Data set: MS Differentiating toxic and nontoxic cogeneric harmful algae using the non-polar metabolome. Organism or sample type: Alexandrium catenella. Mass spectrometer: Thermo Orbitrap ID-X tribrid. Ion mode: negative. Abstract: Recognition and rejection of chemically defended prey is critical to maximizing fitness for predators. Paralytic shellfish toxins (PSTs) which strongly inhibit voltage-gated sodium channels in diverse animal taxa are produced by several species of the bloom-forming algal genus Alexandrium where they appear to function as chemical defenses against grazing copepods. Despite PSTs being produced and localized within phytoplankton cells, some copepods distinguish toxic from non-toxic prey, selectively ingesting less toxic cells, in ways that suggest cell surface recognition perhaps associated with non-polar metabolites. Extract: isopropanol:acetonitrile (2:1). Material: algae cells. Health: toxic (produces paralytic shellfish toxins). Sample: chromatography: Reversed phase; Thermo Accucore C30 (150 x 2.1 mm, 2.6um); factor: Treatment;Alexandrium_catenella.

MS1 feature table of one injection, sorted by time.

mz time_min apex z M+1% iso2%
436.126 0.72 1.6e5 - - -
320.888 0.72 1.3e5 - - -
398.905 0.72 1.0e5 - - -
330.917 0.73 3.8e5 - - -
165.940 0.73 2.2e5 1 19 41
322.886 0.73 1.9e5 - - -
332.915 0.73 1.9e5 - - -
394.079 0.73 1.7e5 - - -
276.954 0.73 1.5e5 - - -
275.960 0.73 1.3e5 - - -
516.083 0.73 1.0e5 - - -
226.966 0.74 5.4e5 1 14 14
340.946 0.74 3.6e5 1 26 29
454.927 0.74 2.8e5 - - -
274.964 0.74 2.4e5 - - -
558.878 0.74 2.2e5 1 42 69
152.944 0.74 1.6e5 - - -
150.947 0.74 1.3e5 - - -
156.912 0.74 1.3e5 - - -
438.864 0.74 1.3e5 - - -
512.886 0.74 1.1e5 - - -
462.896 0.74 1.1e5 - - -
574.784 0.74 1.1e5 - - -
428.835 0.74 1.0e5 - - -
860.450 0.74 9.5e4 - - -
607.869 0.74 9.4e4 - - -
470.834 0.75 4.8e5 - - -
586.810 0.75 4.4e5 1 44 50
434.869 0.75 3.2e5 1 36 98
222.969 0.75 3.0e5 - - -
502.918 0.75 2.8e5 - - -
348.821 0.75 2.8e5 1 36 68
462.802 0.75 2.5e5 - - -
594.842 0.75 1.9e5 1 62 105
494.886 0.75 1.9e5 1 44 -
597.840 0.75 1.7e5 - - -
206.908 0.75 1.6e5 - - -
217.938 0.75 1.6e5 - - -
548.851 0.75 1.5e5 1 42 72
494.826 0.75 1.4e5 - - -
530.790 0.75 1.4e5 - - -
538.822 0.75 1.4e5 - - -
424.840 0.75 1.4e5 - - -
224.966 0.75 1.4e5 - - -
589.808 0.75 1.4e5 - - -
283.915 0.75 1.3e5 - - -
361.848 0.75 1.3e5 - - -
502.857 0.75 1.2e5 - - -
532.787 0.75 1.2e5 - - -
590.805 0.75 1.2e5 - - -
338.792 0.75 1.1e5 - - -
606.868 0.75 1.1e5 - - -
286.822 0.75 1.1e5 - - -
336.949 0.75 9.6e4 - - -
362.844 0.75 9.3e4 - - -
257.897 0.75 5.0e5 - - -
356.852 0.75 4.8e5 - - -
446.896 0.75 4.1e5 1 27 38
481.864 0.75 4.0e5 - - -
269.892 0.75 3.8e5 1 26 76
320.889 0.75 3.7e5 1 27 95
330.917 0.75 3.6e5 1 35 -
312.857 0.75 3.2e5 1 21 38
238.835 0.75 3.2e5 - - -
360.847 0.75 3.0e5 - - -
359.850 0.75 2.6e5 - - -
584.813 0.75 2.5e5 1 61 -
310.860 0.75 2.4e5 1 34 -
464.799 0.75 2.4e5 1 42 33
460.805 0.75 2.2e5 1 33 -
357.853 0.75 2.1e5 - - -
346.824 0.75 2.0e5 1 38 -
154.970 0.75 1.9e5 - - -
302.828 0.75 1.9e5 - - -
215.033 0.75 1.9e5 - - -
152.973 0.75 1.8e5 - - -
222.815 0.75 1.7e5 - - -
298.849 0.75 1.7e5 - - -
163.002 0.75 1.7e5 - - -
296.851 0.75 1.5e5 - - -
390.873 0.75 1.4e5 - - -
476.826 0.75 1.4e5 - - -
380.844 0.75 1.3e5 - - -
773.410 0.75 1.3e5 - - -
486.855 0.75 1.3e5 - - -
173.436 0.75 1.2e5 - - -
224.907 0.75 1.2e5 - - -
320.732 0.75 1.2e5 - - -
576.781 0.75 1.2e5 - - -
492.828 0.75 1.1e5 - - -
201.951 0.75 1.1e5 - - -
208.906 0.75 1.1e5 - - -
184.868 0.75 1.1e5 - - -
504.855 0.75 1.0e5 - - -
305.903 0.75 1.0e5 - - -
578.779 0.75 1.0e5 - - -
295.874 0.75 1.0e5 - - -
449.082 0.75 9.9e4 - - -
274.896 0.75 9.8e4 - - -
261.860 0.75 9.6e4 - - -
